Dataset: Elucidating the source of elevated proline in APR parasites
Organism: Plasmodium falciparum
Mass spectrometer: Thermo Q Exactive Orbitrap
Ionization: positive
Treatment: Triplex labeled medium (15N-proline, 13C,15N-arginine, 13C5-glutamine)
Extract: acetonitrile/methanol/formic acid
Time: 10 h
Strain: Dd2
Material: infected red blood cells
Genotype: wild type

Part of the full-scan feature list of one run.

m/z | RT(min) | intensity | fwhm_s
538.690 | 7.56 | 1.2e5 | 4
296.813 | 7.56 | 5.6e5 | 3
380.775 | 7.56 | 3.7e5 | 3
348.785 | 7.56 | 3.7e5 | 4
370.767 | 7.56 | 2.7e5 | 5
448.762 | 7.56 | 2.3e5 | 3
386.741 | 7.56 | 2.3e5 | 4
458.770 | 7.56 | 1.6e5 | 2
298.811 | 7.56 | 1.5e5 | 3
112.896 | 7.56 | 1.4e5 | 5
382.773 | 7.56 | 1.4e5 | 3
386.783 | 7.56 | 1.4e5 | 4
468.744 | 7.56 | 1.4e5 | 8
526.758 | 7.56 | 1.4e5 | 3
552.262 | 7.57 | 1.8e5 | 5
277.105 | 7.57 | 1.8e5 | 9
366.799 | 7.57 | 1.4e5 | 4
560.312 | 7.58 | 3.6e5 | 5
345.890 | 7.58 | 1.7e5 | 3
350.906 | 7.58 | 1.4e5 | 3
245.954 | 7.58 | 3.1e5 | 4
250.971 | 7.58 | 3.0e5 | 3
329.916 | 7.58 | 1.9e5 | 3
233.079 | 7.58 | 1.1e5 | 10
228.989 | 7.59 | 6.2e5 | 3
266.945 | 7.59 | 4.3e5 | 3
207.999 | 7.59 | 3.7e5 | 4
84.044 | 7.59 | 3.5e5 | 5
334.932 | 7.59 | 1.5e5 | 3
230.987 | 7.59 | 1.1e5 | 3
195.978 | 7.59 | 5.7e5 | 4
261.928 | 7.59 | 5.2e5 | 3
102.055 | 7.59 | 5.1e5 | 4
106.068 | 7.59 | 4.5e5 | 4
213.015 | 7.59 | 3.3e5 | 4
88.058 | 7.59 | 2.6e5 | 4
120.066 | 7.59 | 1.3e5 | 5
561.315 | 7.59 | 1.3e5 | 4
229.980 | 7.59 | 1.1e5 | 3
480.345 | 7.60 | 1.4e5 | 4
